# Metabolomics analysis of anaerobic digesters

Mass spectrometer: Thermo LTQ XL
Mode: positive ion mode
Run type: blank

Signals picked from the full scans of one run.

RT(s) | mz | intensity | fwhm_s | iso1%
1310 | 309.099 | 9.7e3 | 32 | -
1310 | 274.274 | 8.9e3 | 21 | -
1310 | 213.934 | 6.1e3 | 10 | -
1310 | 267.172 | 4.9e3 | 7 | -
1311 | 214.084 | 8.7e3 | 19 | -
1311 | 269.100 | 7.4e3 | 30 | -
1311 | 150.094 | 6.6e3 | 16 | -
1312 | 146.094 | 1.2e4 | 16 | -
1312 | 164.140 | 9.2e3 | 33 | -
1312 | 207.159 | 7.3e3 | 14 | -
1312 | 365.157 | 6.8e3 | 24 | -
1313 | 79.029 | 7.3e3 | 13 | -
1313 | 151.096 | 7.2e3 | 10 | -
1314 | 165.109 | 1.2e5 | 24 | -
1314 | 325.073 | 5.8e4 | 25 | -
1314 | 309.095 | 8.0e3 | 6 | -
1314 | 503.376 | 7.9e3 | 18 | -
1314 | 305.087 | 7.8e3 | 12 | -
1314 | 612.358 | 6.0e3 | 9 | -
1314 | 167.110 | 5.5e3 | 4 | -
1314 | 122.964 | 4.9e3 | 8 | -
1315 | 178.125 | 3.9e4 | 179 | -
1315 | 326.067 | 3.8e4 | 30 | -
1315 | 655.382 | 9.6e3 | 15 | -
1315 | 263.178 | 8.8e3 | 27 | -
1316 | 60.044 | 3.4e5 | 12 | -
1316 | 310.092 | 8.7e3 | 20 | -
1316 | 507.328 | 8.4e3 | 14 | -
1316 | 177.142 | 8.1e3 | 7 | -
1316 | 503.333 | 6.5e3 | 14 | -
1317 | 459.307 | 9.1e3 | 20 | -
1317 | 316.985 | 8.8e3 | 29 | -
1317 | 164.101 | 8.2e3 | 23 | -
1317 | 59.066 | 5.9e3 | 14 | -
1317 | 59.054 | 5.8e3 | 13 | -
1317 | 146.099 | 5.8e3 | 24 | -
1317 | 345.170 | 1.4e4 | 36 | -
1317 | 568.332 | 1.3e4 | 14 | -
1317 | 81.044 | 1.2e4 | 109 | -
1317 | 164.118 | 1.0e4 | 11 | -
1318 | 164.107 | 4.3e4 | 10 | -
1318 | 112.896 | 3.5e4 | 6 | -
1318 | 286.107 | 3.4e4 | 8 | -
1318 | 164.080 | 9.3e3 | 33 | -
1318 | 286.184 | 6.1e3 | 11 | -
1318 | 240.999 | 5.5e3 | 17 | -
1319 | 171.149 | 5.6e4 | 769 | -
1319 | 286.125 | 1.6e4 | 33 | -
1319 | 590.425 | 9.2e3 | 14 | -
1319 | 466.622 | 7.6e3 | 10 | -
1319 | 193.144 | 5.8e3 | 10 | -
1320 | 109.076 | 8.7e3 | 11 | -
1320 | 158.984 | 6.9e3 | 14 | -
1321 | 325.072 | 5.7e4 | 14 | -
1321 | 60.057 | 9.1e3 | 19 | -
1322 | 288.117 | 2.2e4 | 25 | -
1322 | 411.321 | 5.9e3 | 6 | -
1323 | 155.154 | 4.4e4 | 5 | -
1323 | 277.104 | 1.9e4 | 9 | -
1323 | 158.153 | 1.8e4 | 4 | -
1323 | 195.122 | 1.2e4 | 7 | -
1323 | 217.104 | 1.1e4 | 8 | -
1323 | 166.114 | 7.6e3 | 7 | -
1323 | 286.135 | 6.6e3 | 5 | -
1323 | 79.029 | 4.9e3 | 4 | -
1324 | 324.076 | 1.2e4 | 19 | -
1324 | 463.303 | 1.0e4 | 8 | -
1324 | 83.060 | 9.8e3 | 5 | -
1324 | 382.028 | 6.0e3 | 5 | -
1326 | 324.061 | 1.0e4 | 19 | -
1326 | 158.986 | 7.3e3 | 10 | -
1327 | 123.091 | 3.3e5 | 5 | -
1327 | 64.015 | 2.3e5 | 12 | -
1327 | 466.622 | 9.9e3 | 15 | -
1327 | 571.220 | 8.2e3 | 33 | -
1328 | 117.113 | 2.5e4 | 20 | -
1328 | 83.060 | 8.5e3 | 25 | -
1328 | 198.950 | 8.1e3 | 18 | -
1328 | 124.087 | 7.8e3 | 32 | -
1328 | 284.085 | 7.0e3 | 5 | -
1328 | 503.376 | 6.5e3 | 5 | -
1329 | 414.321 | 1.5e4 | 21 | -
1330 | 56.049 | 6.8e3 | 12 | -
1331 | 218.943 | 1.1e4 | 77 | -
1331 | 309.098 | 9.8e3 | 17 | -
1331 | 139.991 | 5.8e3 | 5 | -
1332 | 181.028 | 1.6e5 | 158 | -
1332 | 183.047 | 1.0e4 | 5 | -
1332 | 150.094 | 7.3e3 | 11 | -
1332 | 378.322 | 7.2e3 | 10 | -
1333 | 382.028 | 6.3e3 | 5 | -
1334 | 325.072 | 4.8e4 | 8 | -
1334 | 503.333 | 1.2e4 | 14 | -
1334 | 286.098 | 1.2e4 | 32 | -
1334 | 151.096 | 9.1e3 | 5 | -
1334 | 267.172 | 7.6e3 | 18 | -
1334 | 180.987 | 5.3e3 | 11 | -
1335 | 391.224 | 6.9e3 | 20 | -
1335 | 266.157 | 6.2e3 | 14 | -
1336 | 140.001 | 1.5e5 | 31 | -
